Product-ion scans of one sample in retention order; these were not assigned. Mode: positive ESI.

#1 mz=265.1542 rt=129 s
Strong (>25%): 117.0749, 265.1530. Weak (<25%): 116.0708, 147.1087, 149.0555, 195.1161, 223.1356, 235.1529, 244.1349, 261.1501, 263.1333.

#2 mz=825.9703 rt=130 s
Strong (>25%): 824.4233, 825.9741. Weak (<25%): 201.9129, 243.9100, 263.9125, 266.8821, 294.1977, 337.8957, 339.8492, 350.2134, 378.8812, 429.9723, 482.2364, 486.9223, 500.2218, 508.2357, 581.9245, 629.9916, 638.1602, 693.9146, 697.0443, 823.0372.

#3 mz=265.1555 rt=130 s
Strong (>25%): 265.1547. Weak (<25%): 95.0088, 117.0620, 120.0780, 135.1282, 166.0865, 167.0018, 167.1089, 182.1178, 220.1516, 249.2459, 258.9286, 263.1429.

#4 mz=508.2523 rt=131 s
Strong (>25%): 227.1176, 508.2466. Weak (<25%): 110.0726, 111.0723, 120.0703, 138.0630, 183.1482, 209.0969, 210.0980, 227.0826, 228.1034, 238.1179, 245.1075, 247.1358, 251.1431, 261.0790, 263.1104, 294.1692, 304.1534, 375.2229, 391.2172, 419.1895.

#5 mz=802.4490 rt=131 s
Strong (>25%): 244.1287, 504.2397, 802.4513. Weak (<25%): 217.1232, 233.1371, 234.1279, 243.1315, 245.0919, 251.1545, 254.1808, 261.1210, 264.1721, 264.8594, 281.2038, 299.2076, 396.2546, 441.2089, 468.2561, 476.2656, 506.2467, 572.7081, 744.2311.

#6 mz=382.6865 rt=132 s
Strong (>25%): 196.0588, 215.1385, 244.1657, 259.0762. Weak (<25%): 102.0539, 110.0712, 147.1145, 167.0840, 178.0489, 185.0945, 195.0746, 213.0785, 217.1156, 217.1335, 226.1564, 245.1673, 249.0939, 264.1245, 266.1282, 277.0826, 296.1550, 314.1707.

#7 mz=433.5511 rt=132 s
Strong (>25%): 193.1057, 217.1187, 285.1001, 296.1556, 314.1713. Weak (<25%): 84.0388, 127.0850, 185.0845, 187.1390, 200.1020, 207.1225, 215.1387, 226.1081, 235.1213, 257.1046, 267.0903, 276.1141, 314.1265, 315.1680, 331.1394, 349.1645, 413.1550.

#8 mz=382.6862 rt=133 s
Strong (>25%): 167.0793, 215.1378, 217.1278, 244.1683, 259.0740. Weak (<25%): 102.0540, 147.1122, 183.1498, 185.0921, 195.0811, 196.0600, 211.1425, 226.1545, 235.1192, 245.1300, 245.1680, 254.1073, 266.1201, 272.1578, 277.0857, 286.1794, 374.1801.

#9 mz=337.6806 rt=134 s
Strong (>25%): 143.1152, 171.1115, 244.1280. Weak (<25%): 101.0726, 102.0558, 116.0537, 120.0732, 147.0773, 148.1147, 189.0908, 221.1380, 227.1065, 228.1283, 233.0965, 233.1715, 243.0225, 245.1340, 261.1251, 261.1645, 268.1240, 273.0933, 336.1496.

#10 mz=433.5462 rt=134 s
Strong (>25%): 217.1205, 266.1205, 266.1316, 314.1703. Weak (<25%): 192.0927, 193.0618, 208.1319, 211.1450, 218.1185, 229.1062, 233.1133, 265.1175, 269.0676, 285.0956, 290.1416, 296.1618, 300.1586, 304.1502, 315.1680, 331.1571, 335.1984, 431.2510.

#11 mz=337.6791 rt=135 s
Strong (>25%): 143.1170, 171.1129, 223.1027, 233.1200, 244.1284. Weak (<25%): 84.0798, 101.0772, 130.0494, 132.1021, 170.0964, 187.1275, 227.1034, 233.1696, 237.1261, 245.1251, 250.1422, 261.1162, 261.1619, 263.1312, 268.1516, 333.1262, 335.2160.

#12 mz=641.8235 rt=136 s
Strong (>25%): 217.1161, 269.1009, 314.1730, 315.1751, 397.1675. Weak (<25%): 181.1021, 195.1245, 207.1223, 209.1120, 218.1193, 221.1044, 235.1134, 240.1378, 241.1098, 252.0811, 266.1170, 339.2110, 345.1613, 363.1677, 405.1715, 427.1918, 641.8293.

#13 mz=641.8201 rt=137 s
Strong (>25%): 217.1180, 269.1101, 314.1718, 397.1619. Weak (<25%): 211.1377, 235.1228, 241.1105, 244.0720, 244.1339, 256.1215, 259.1494, 266.1226, 282.1430, 317.1692, 363.1815, 385.2337, 398.1714, 399.1549, 436.2762, 478.2930, 583.3000, 641.8292.

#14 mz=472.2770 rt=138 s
Strong (>25%): 183.1482, 211.1446, 302.1676, 470.2945, 472.2766. Weak (<25%): 86.0951, 147.0804, 155.0813, 169.1333, 181.1316, 187.1002, 211.1177, 223.1111, 227.1628, 235.1166, 245.1120, 260.1522, 266.0929, 314.2143, 341.1409, 367.2306, 368.2430.

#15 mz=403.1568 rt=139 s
Strong (>25%): 403.1595. Weak (<25%): 136.0628, 159.0845, 171.1098, 185.1308, 199.1925, 217.1243, 227.0972, 228.1629, 233.1538, 239.1175, 245.1268, 257.0336, 288.2150, 295.1448, 329.1887, 335.1547, 338.1369, 350.1882, 351.1192, 374.0714, 377.1823.

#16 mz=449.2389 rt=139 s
Strong (>25%): 279.1337. Weak (<25%): 115.0892, 166.0590, 181.0923, 187.1080, 227.0981, 237.1244, 248.1616, 266.1219, 280.1375, 282.1120, 393.6768, 447.1732.

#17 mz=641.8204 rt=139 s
Strong (>25%): 217.1154, 235.1173, 314.1759, 315.1723, 363.1756. Weak (<25%): 196.0894, 208.1050, 209.0900, 216.0765, 228.1051, 241.1176, 245.1111, 266.1223, 280.1108, 286.1431, 317.1546, 396.2354, 397.1623, 520.2577, 573.3159, 636.2902, 641.8268.

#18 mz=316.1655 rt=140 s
Strong (>25%): 84.0443, 99.0929, 102.0536, 102.0896, 116.0694, 129.1042, 130.0472, 131.0485, 141.1015, 167.1183, 181.1264, 184.0155, 213.0863, 219.1320, 222.1262, 227.1013, 240.1316, 244.1249, 272.1333, 305.1768, 314.2072, 316.1674.

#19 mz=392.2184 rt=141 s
Strong (>25%): 116.0698, 164.0612, 183.1500, 185.1654, 211.1444, 213.1521, 217.1117, 261.0997, 274.1967, 277.1475, 372.2250, 392.2144. Weak (<25%): 149.0163, 198.1189, 226.1033, 249.1607, 253.1221, 283.1573, 333.1658, 355.2029, 373.2306, 389.2317.

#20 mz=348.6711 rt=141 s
Strong (>25%): 143.0929, 143.1194, 171.1129, 221.0878, 244.1284, 301.1108. Weak (<25%): 143.0553, 144.1239, 159.0836, 187.1087, 193.0915, 213.1068, 214.0504, 222.0916, 230.0752, 261.1352, 261.1588, 264.0989, 267.1671, 303.1753, 324.2076, 334.1410.

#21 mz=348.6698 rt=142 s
Strong (>25%): 143.1170, 171.1066. Weak (<25%): 84.0763, 86.1005, 120.0783, 139.0852, 172.1085, 189.1102, 193.1026, 198.1000, 204.0481, 207.1013, 217.1171, 231.1228, 233.1279, 244.1121, 244.1409, 266.1177, 266.1581, 277.1495, 296.1236, 301.1163.

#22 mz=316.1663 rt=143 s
Strong (>25%): 229.1553, 272.1349. Weak (<25%): 84.0426, 101.0713, 120.0829, 130.0493, 147.0765, 163.0873, 183.1230, 195.0770, 196.0853, 200.1533, 202.0912, 213.0838, 227.1058, 230.1568, 240.1336, 244.1313, 255.1153, 273.1335, 284.1278, 293.1739.

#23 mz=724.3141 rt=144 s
Strong (>25%): 724.3141. Weak (<25%): 171.0817, 189.0901, 207.1126, 216.0959, 217.0880, 261.0382, 314.1570, 324.1680, 332.1725, 386.1801, 386.2496, 395.1902, 422.1332, 428.2078, 429.2122, 437.1989, 438.1848, 472.2095, 548.2426, 609.2162, 722.3079.

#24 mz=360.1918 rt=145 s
Strong (>25%): 101.0732, 129.1017, 185.1676, 201.0949, 229.1536, 245.1276. Weak (<25%): 86.0910, 156.1359, 171.1559, 172.0356, 181.1059, 188.0755, 211.1287, 217.0885, 218.1372, 223.1503, 229.0954, 245.1993, 251.1216, 260.8407, 263.1356, 302.1455.

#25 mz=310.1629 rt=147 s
Strong (>25%): 104.0538, 244.1699. Weak (<25%): 84.0455, 105.0543, 107.0467, 130.0522, 131.0503, 136.0762, 147.0713, 166.0890, 169.0938, 203.1174, 216.1036, 226.1291, 227.1008, 244.1384, 245.1274, 251.1208, 256.1329, 280.1259, 287.0946.

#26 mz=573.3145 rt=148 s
Strong (>25%): 573.3112. Weak (<25%): 112.0910, 157.1084, 172.1086, 197.0999, 202.0929, 203.1055, 217.1330, 244.1688, 283.1071, 304.2067, 312.1209, 329.1914, 330.1967, 331.1542, 429.2239, 447.2611, 459.2297, 475.1584, 556.2748, 557.2947, 557.3710.

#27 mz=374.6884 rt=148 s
Strong (>25%): 167.0850, 215.0854, 233.0941, 244.1656. Weak (<25%): 84.0432, 104.0563, 147.1113, 178.0457, 185.0901, 185.1313, 207.0928, 217.0798, 217.1313, 218.1477, 228.1479, 234.0979, 243.0766, 244.1266, 245.1318, 245.1626, 245.1795, 259.0575.

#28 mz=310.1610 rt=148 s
Strong (>25%): 104.0530, 244.1651. Weak (<25%): 101.0648, 101.1124, 104.0287, 105.0589, 120.0834, 129.1019, 130.0912, 166.0860, 211.1282, 212.1312, 217.1271, 218.1361, 226.1600, 228.1575, 245.1284, 245.1693, 251.1226, 279.1118, 307.2136, 310.1624.

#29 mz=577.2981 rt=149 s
Strong (>25%): 181.0976, 229.1557, 286.1762, 316.1852, 575.2749, 577.2970. Weak (<25%): 127.0857, 147.0391, 199.0512, 217.1242, 246.1390, 258.0824, 275.1005, 279.1405, 292.1366, 295.1775, 329.0938, 360.2204, 396.2253, 428.2217, 559.3054, 570.2051.

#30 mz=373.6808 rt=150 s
Strong (>25%): 167.0807, 233.0951, 243.0812, 244.1656, 259.0726. Weak (<25%): 129.1006, 159.0954, 167.0554, 168.0874, 178.0513, 178.1352, 185.0915, 195.0761, 215.0793, 217.1346, 226.1582, 227.1525, 244.0886, 245.1303, 261.0853, 289.0942, 345.2229.

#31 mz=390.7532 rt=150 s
Strong (>25%): 244.1290. Weak (<25%): 129.1044, 147.0815, 181.1330, 183.1492, 197.1624, 227.0884, 227.1057, 245.1303, 246.1133, 246.1369, 323.2436, 341.2572, 375.2294.

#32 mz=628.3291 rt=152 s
Strong (>25%): 245.1201, 284.1181, 415.2169, 628.3259. Weak (<25%): 187.1173, 188.0431, 188.0622, 226.0884, 229.1685, 233.1269, 243.1380, 315.6657, 368.2075, 397.2111, 402.2033, 409.1314, 481.9362, 493.1861, 497.2690, 498.2350, 573.3130, 625.8263.

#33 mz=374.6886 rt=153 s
Strong (>25%): 167.0808, 185.0893, 233.0950, 244.1658. Weak (<25%): 102.0561, 103.0583, 147.1111, 215.0859, 217.1302, 233.0544, 234.1057, 235.0922, 243.0808, 245.1257, 245.1676, 261.0950, 264.0977, 312.1464, 331.1263, 340.1309, 341.1281.

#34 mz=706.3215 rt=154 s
Strong (>25%): 331.1650, 428.2153, 706.3231. Weak (<25%): 198.1330, 216.0923, 226.1133, 231.1260, 236.0837, 249.0811, 251.1245, 278.1688, 279.1115, 296.1381, 323.1837, 324.1680, 341.1829, 342.1498, 426.2167, 429.2247, 440.2523, 476.1513, 704.3779.

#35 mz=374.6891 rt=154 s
Strong (>25%): 167.0821, 185.0916, 215.0838, 233.0961, 244.1662. Weak (<25%): 84.0790, 101.1123, 102.0534, 147.1087, 168.0853, 186.0956, 195.0888, 217.1346, 218.1381, 226.1498, 235.0956, 243.0824, 244.0801, 245.1314, 245.1699, 261.0904, 340.1334.

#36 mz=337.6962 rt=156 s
Strong (>25%): 185.1644, 186.1671, 213.1604, 237.1212, 244.1310, 334.1711. Weak (<25%): 86.0972, 94.0640, 116.0757, 130.0836, 131.0926, 170.0469, 185.0976, 185.1340, 205.1172, 214.1593, 244.1694, 276.2279, 277.1492, 316.1593, 331.1266, 335.1803.

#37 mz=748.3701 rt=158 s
Strong (>25%): 167.0816, 244.1644, 748.3773. Weak (<25%): 173.1247, 217.1321, 233.1030, 235.0903, 245.1211, 245.1784, 261.1024, 311.2180, 318.1427, 332.1445, 336.1485, 345.2153, 488.2746, 489.2459, 532.3623, 601.2495, 641.2403, 675.4432, 730.3688.

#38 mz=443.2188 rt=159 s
Strong (>25%): 116.0709, 233.1259. Weak (<25%): 110.0726, 129.0960, 143.1182, 169.0562, 172.1080, 185.1633, 211.1420, 213.1592, 216.1104, 217.1445, 231.1421, 234.1257, 245.1207, 253.0583, 266.1562, 306.1193, 360.1913, 385.6713, 402.1381, 441.2283.

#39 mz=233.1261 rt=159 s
Strong (>25%): 233.1275. Weak (<25%): 120.0802, 150.0871, 185.9722, 188.0262, 217.1167.

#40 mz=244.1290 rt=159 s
Strong (>25%): 102.0915, 111.0648, 172.1043, 177.1569, 217.1350, 227.1207. Weak (<25%): 213.1518.

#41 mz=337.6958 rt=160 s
Strong (>25%): 185.1648, 213.1588, 334.1770. Weak (<25%): 164.0663, 169.1335, 186.1684, 214.1612, 237.1214, 244.1241, 266.1102, 315.1793, 335.1767.

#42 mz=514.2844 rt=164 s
Strong (>25%): 157.0876, 187.0741, 215.1449, 217.1144, 229.1574, 249.0977, 256.1274, 263.1383, 303.1320, 335.0254, 336.0845, 339.2280, 340.2025, 400.1822, 401.1801, 512.2867, 512.3241. Weak (<25%): 132.1047, 143.1217, 166.0605, 215.1009, 229.0327.

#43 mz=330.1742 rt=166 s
Strong (>25%): 245.1139. Weak (<25%): 102.0542, 116.0731, 120.0817, 130.0533, 143.1166, 148.0346, 148.0613, 171.1117, 197.1057, 217.1314, 218.1355, 227.1118, 228.1027, 246.0470, 246.1207, 268.1674, 269.1720, 273.1580, 288.1700.

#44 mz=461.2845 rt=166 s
Strong (>25%): 110.0709, 178.1319, 223.1553, 251.1505, 263.1404, 459.2615, 461.2852. Weak (<25%): 126.0622, 183.1539, 197.1295, 211.1445, 226.1179, 229.1555, 235.1486, 244.1236, 254.1473, 255.0813, 285.1617, 320.2116, 331.1963, 360.1910, 433.2970.

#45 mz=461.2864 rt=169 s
Strong (>25%): 223.1545, 251.1527, 263.1421, 459.2597, 461.2860. Weak (<25%): 110.0695, 157.1014, 166.0660, 169.1367, 178.1368, 197.1319, 206.1264, 229.1561, 230.1559, 245.1320, 284.1083, 286.1281, 303.0912, 340.1310, 360.1905, 361.1948, 433.2892.

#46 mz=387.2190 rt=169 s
Strong (>25%): 106.0510, 110.0691, 118.0880, 120.0796, 150.0556, 169.1093, 173.1284, 186.1460, 198.1779, 202.1318, 203.1053, 212.1492, 218.1358, 244.1619, 266.1050, 282.1322, 294.1045, 314.1678, 316.1921, 340.1450, 342.1814, 371.1971.

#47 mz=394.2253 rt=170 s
Strong (>25%): 86.0801, 110.0600, 115.0898, 120.0603, 121.0881, 130.0528, 159.0796, 167.0331, 169.1026, 171.1072, 195.1314, 218.1308, 230.1281, 244.1249, 245.1474, 253.1610, 278.1561, 316.1584, 328.9750, 330.1724, 330.2056, 374.1935.

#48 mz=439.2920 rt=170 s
Strong (>25%): 211.1449, 229.1548, 326.2086, 439.2955. Weak (<25%): 110.0696, 118.0836, 167.1203, 183.1485, 184.1328, 200.1418, 227.0747, 230.1591, 235.1305, 244.1222, 245.1282, 266.1251, 283.0518, 315.0742, 323.1319, 325.2310, 327.2149, 429.7280.

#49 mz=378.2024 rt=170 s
Strong (>25%): 86.0928, 201.1272, 212.1068, 229.1566, 244.1267, 309.1420, 376.2261. Weak (<25%): 116.0762, 130.0495, 167.0856, 173.1270, 185.0508, 186.1244, 195.0786, 289.1811, 312.1595, 313.1555, 315.1986, 316.1457, 335.0225, 358.1430, 375.2050.

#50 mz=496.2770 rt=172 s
Strong (>25%): 86.0974, 183.1453, 184.1550, 266.1154, 351.2033, 379.1841, 496.2796. Weak (<25%): 129.1019, 143.1172, 169.0527, 183.0826, 225.1276, 226.1169, 232.0972, 235.1384, 246.1329, 263.1271, 325.1768, 335.0215, 335.9009, 380.2045, 381.2221.

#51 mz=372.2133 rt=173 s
Strong (>25%): 98.1025, 143.1248, 158.0944, 169.0897, 183.1464, 198.0948, 211.1427, 214.1337, 217.1298, 230.1138, 231.1112, 252.1382, 269.1438, 269.1673, 278.1458, 286.1703, 287.1823, 311.1859, 327.2238, 351.1888, 365.2155. Weak (<25%): 337.2149.

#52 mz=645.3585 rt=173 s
Strong (>25%): 183.1514, 199.1056, 209.0966, 212.1447, 217.1346, 303.1291, 340.1337, 342.1707, 350.1743, 447.2258, 448.1921, 448.2334. Weak (<25%): 167.1215, 227.0732, 235.0635, 246.1271, 302.1589, 332.1669, 356.1204, 358.1405, 362.1872, 566.2929.

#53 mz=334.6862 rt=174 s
Strong (>25%): 201.1229, 212.1008, 229.1553. Weak (<25%): 86.0964, 147.0740, 156.1008, 167.0797, 184.1058, 195.0748, 202.1227, 213.0999, 229.1166, 230.1608, 267.1419, 292.1270, 309.1582, 326.1759.

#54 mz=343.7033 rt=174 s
Strong (>25%): 229.1560. Weak (<25%): 169.1077, 183.1443, 197.1054, 214.1335, 215.1373, 230.1528, 279.1565, 311.1874.

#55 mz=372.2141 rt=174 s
Strong (>25%): 86.0987, 116.0662, 134.0613, 141.1056, 159.1160, 166.0791, 167.0884, 176.1183, 183.1133, 183.1443, 185.1642, 187.1073, 211.0732, 215.1342, 230.1128, 230.1691, 244.1343, 284.1675, 286.1751, 301.1332, 311.1862, 332.9835.

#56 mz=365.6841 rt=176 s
Strong (>25%): 129.1066, 167.0816, 217.1367, 244.1664. Weak (<25%): 86.0972, 147.1084, 151.0783, 162.0837, 166.0606, 185.1635, 215.0834, 216.0821, 218.1395, 243.0905, 244.1348, 245.1158, 245.1411, 245.1693, 334.1714, 337.2198, 356.1966, 361.1925.

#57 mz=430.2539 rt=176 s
Strong (>25%): 217.1322, 245.1287, 271.0582, 359.2057. Weak (<25%): 159.0672, 191.0747, 197.1094, 207.0813, 211.1353, 212.1457, 229.1539, 230.1123, 243.1289, 244.1496, 252.0968, 253.0547, 257.1377, 259.1060, 282.1224, 285.0996, 318.1970, 321.1882.

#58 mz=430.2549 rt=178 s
Strong (>25%): 217.1336, 229.1554, 230.1143, 244.1658, 245.1293, 271.0542. Weak (<25%): 86.0969, 132.1019, 183.1505, 195.1105, 198.0498, 215.1068, 215.1249, 230.0229, 239.0963, 258.1081, 266.1286, 266.1664, 268.1680, 299.1842, 359.1951, 360.2008.

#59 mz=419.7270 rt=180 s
Strong (>25%): 230.1135. Weak (<25%): 155.0789, 183.1489, 213.0863, 217.1351, 231.1169, 245.1281, 252.1333, 337.2221, 365.2170, 399.2002.

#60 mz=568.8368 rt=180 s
Strong (>25%): 230.1120. Weak (<25%): 129.1073, 213.0867, 217.1213, 226.1185, 231.1131, 243.1345, 339.2023, 340.2002, 468.2389.

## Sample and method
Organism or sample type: Staphylococcus aureus
Instrument: maXis
This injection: material: bacterial isolate extract; clinical group: atopic dermatitis; extract: ethyl acetate/methanol 50/50, SPE Oasis HLB
Data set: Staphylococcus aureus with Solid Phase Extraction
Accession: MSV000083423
